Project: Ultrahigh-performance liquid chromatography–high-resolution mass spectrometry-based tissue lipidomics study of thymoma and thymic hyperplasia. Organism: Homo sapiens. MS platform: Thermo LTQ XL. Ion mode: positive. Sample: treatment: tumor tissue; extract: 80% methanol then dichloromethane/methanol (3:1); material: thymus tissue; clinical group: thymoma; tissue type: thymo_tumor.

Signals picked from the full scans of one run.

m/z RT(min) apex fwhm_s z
132.101 3.78 9.4e4 7 -
279.159 3.83 5.6e4 217 -
132.101 3.87 9.8e4 10 -
268.300 3.87 9.2e4 22 1
269.283 3.87 2.2e4 22 1
610.465 3.87 1.8e4 8 1
111.091 3.89 6.3e4 20 -
123.055 3.89 5.0e4 100 -
171.149 3.89 4.2e4 216 -
311.330 3.89 3.4e4 19 1
177.033 3.91 1.1e5 12 -
113.107 3.98 8.0e4 11 -
726.527 3.98 2.4e4 9 1
118.086 4.06 9.9e4 10 -
115.122 4.06 6.1e4 22 -
184.073 4.08 8.2e4 39 -
139.122 4.08 2.7e4 128 -
530.345 4.08 1.6e4 77 -
174.160 4.10 8.4e4 42 -
492.460 4.10 1.8e4 8 1
448.390 4.15 7.2e4 9 1
429.372 4.17 7.1e4 8 1
492.439 4.17 1.9e4 9 1
384.346 4.21 3.7e4 127 -
752.519 4.21 1.5e4 17 1
1151.702 4.23 3.1e4 7 1
798.562 4.23 2.2e4 8 1
177.033 4.24 1.1e5 31 -
367.335 4.24 5.2e4 7 1
812.541 4.24 1.7e4 12 1
103.122 4.24 1.5e4 87 -
429.404 4.26 7.9e4 30 1
476.408 4.26 6.3e4 8 1
111.091 4.26 5.9e4 56 -
431.351 4.26 4.4e4 7 1
358.367 4.26 2.8e4 65 -
793.545 4.26 1.9e4 22 1
661.525 4.26 1.5e4 8 1
800.577 4.28 1.5e4 15 1
828.549 4.32 1.5e4 14 -
788.542 4.36 7.3e4 19 -
512.517 4.39 6.2e4 10 1
512.484 4.39 6.2e4 9 -
121.122 4.42 9.2e4 55 -
513.517 4.42 3.9e4 7 1
528.532 4.42 2.4e4 9 1
924.556 4.46 2.6e4 9 1
789.544 4.51 2.6e4 18 1
448.434 4.52 1.7e4 7 1
719.566 4.52 1.4e4 10 1
132.101 4.54 8.9e4 18 -
118.086 4.56 8.8e4 16 -
462.145 4.58 1.1e5 11 1
702.504 4.58 2.1e4 11 1
824.576 4.59 2.1e4 10 1
145.169 4.61 7.1e4 80 -
113.107 4.63 7.6e4 47 -
115.122 4.65 5.3e4 26 -
116.143 4.65 3.5e4 94 -
177.033 4.67 1.0e5 5 -
118.086 4.67 8.7e4 5 -
132.101 4.68 8.4e4 11 -
103.111 4.68 2.0e4 78 -
814.557 4.70 7.4e4 15 -
184.073 4.72 6.0e4 48 1
717.552 4.72 6.0e4 8 1
900.558 4.72 5.7e4 9 1
436.341 4.74 8.9e4 37 1
815.560 4.76 2.3e4 15 1
121.122 4.77 9.1e4 34 -
778.536 4.77 4.2e4 9 1
726.528 4.77 3.2e4 11 1
838.556 4.77 2.2e4 16 1
544.455 4.79 1.5e5 8 1
516.424 4.79 6.1e4 10 1
174.160 4.83 7.5e4 44 -
429.404 4.85 8.2e4 54 -
115.122 4.85 5.3e4 41 -
428.363 4.90 3.3e4 9 1
762.504 4.90 1.5e4 11 1
118.086 4.94 8.9e4 4 -
876.556 4.94 1.5e4 12 1
745.504 4.97 1.7e4 9 1
686.553 4.99 1.9e4 7 1
678.505 5.01 1.1e5 7 1
574.533 5.03 5.0e4 8 1
508.471 5.04 1.0e5 7 1
834.591 5.04 1.5e4 8 1
553.528 5.06 2.7e4 7 1
1169.712 5.11 6.7e4 10 1
584.559 5.11 5.2e4 8 1
771.519 5.13 2.1e4 11 1
723.537 5.13 1.5e4 10 1
702.544 5.13 1.4e4 11 -
702.532 5.13 1.4e4 7 1
526.517 5.15 2.4e4 9 1
594.484 5.18 3.1e4 11 1
840.571 5.18 1.7e4 24 1
860.606 5.20 4.1e4 9 1
268.299 5.20 2.6e4 8 1
514.291 5.20 1.6e4 14 1
705.524 5.25 1.3e5 25 1
800.577 5.25 3.2e4 9 1
626.439 5.25 1.9e4 8 1
764.541 5.25 1.8e4 13 1
121.122 5.27 1.0e5 7 -
902.572 5.28 1.5e4 9 -
900.556 5.34 2.9e4 7 1
860.563 5.34 2.3e4 10 -
821.576 5.34 1.7e4 15 1
1170.744 5.35 3.1e4 7 1
445.366 5.37 4.8e4 17 1
145.169 5.40 7.1e4 16 -
113.107 5.40 7.0e4 6 -
742.536 5.40 3.4e4 10 1
324.216 5.40 2.5e4 7 -
780.517 5.40 1.9e4 6 1
752.578 5.42 2.0e4 10 1
429.371 5.42 1.4e4 40 -
416.363 5.44 1.9e4 14 -
672.539 5.45 3.3e4 8 1
730.513 5.45 1.8e4 17 1
102.091 5.47 3.8e4 126 -
122.080 5.47 3.6e4 16 -
792.551 5.47 2.7e4 8 1
764.520 5.50 1.8e4 16 -
148.060 5.50 1.7e4 10 -
694.521 5.50 1.5e4 7 1
806.518 5.51 5.9e4 8 1
806.623 5.51 5.5e4 11 1
806.644 5.51 3.3e4 7 1
196.797 5.51 3.0e4 5 -
806.449 5.51 2.5e4 7 1
806.384 5.51 1.8e4 9 3
677.557 5.53 5.2e4 8 1
756.590 5.53 4.8e4 5 -
807.511 5.53 1.8e4 14 1
806.358 5.53 1.6e4 8 3
1180.311 5.53 1.5e4 11 -
756.582 5.55 7.1e4 17 1
505.758 5.55 4.5e4 7 2
1155.723 5.55 4.4e4 9 1
201.645 5.55 3.1e4 12 2
386.377 5.55 2.9e4 9 -
922.535 5.55 2.6e4 11 1
428.387 5.55 2.2e4 11 1
807.469 5.55 2.1e4 8 -
198.682 5.55 1.9e4 8 -
841.547 5.55 1.8e4 6 2
1175.697 5.55 1.7e4 11 1
756.464 5.55 1.6e4 8 -
201.895 5.55 1.6e4 10 -
265.007 5.55 1.5e4 15 -
760.563 5.55 1.4e4 16 -
756.520 5.56 6.8e4 9 1
814.554 5.56 6.6e4 8 1
196.795 5.56 3.2e4 4 -
875.541 5.56 2.4e4 6 2
273.493 5.56 2.4e4 5 -
861.544 5.56 2.2e4 8 2
836.536 5.56 2.2e4 8 2
908.537 5.56 2.1e4 6 2
883.530 5.56 2.1e4 8 2
756.491 5.56 1.8e4 13 -
816.539 5.56 1.7e4 8 2
198.680 5.56 1.4e4 10 -
311.013 5.58 1.5e5 18 -
536.502 5.58 1.4e5 11 1
121.122 5.58 1.3e5 20 -
698.554 5.58 7.5e4 6 1
756.527 5.58 6.8e4 16 1
806.637 5.58 4.7e4 11 1
806.507 5.58 4.5e4 13 -
585.562 5.58 3.9e4 10 -
806.675 5.58 3.9e4 8 -
806.458 5.58 2.5e4 11 -
1194.313 5.58 2.3e4 10 1
1192.817 5.58 2.2e4 11 2
807.501 5.58 2.2e4 10 -
756.640 5.58 1.6e4 14 -
851.535 5.58 1.4e4 7 -
860.528 5.58 1.4e4 9 2
850.533 5.59 2.3e4 8 2
267.982 5.59 1.7e4 11 -
251.143 5.59 1.7e4 15 -
605.595 5.59 1.4e4 30 1
783.559 5.61 4.4e4 6 -
105.042 5.61 2.9e4 10 -
780.518 5.61 1.8e4 18 1
759.561 5.62 1.2e5 17 -
584.559 5.62 1.1e5 10 -
738.506 5.62 9.9e4 8 1
720.537 5.62 4.1e4 7 1
828.549 5.62 3.6e4 12 1
196.797 5.62 2.7e4 6 -
1194.812 5.62 2.6e4 11 -
826.592 5.62 2.3e4 9 1
1180.813 5.62 2.2e4 10 2
1167.808 5.62 1.8e4 9 1
1181.804 5.62 1.7e4 9 2
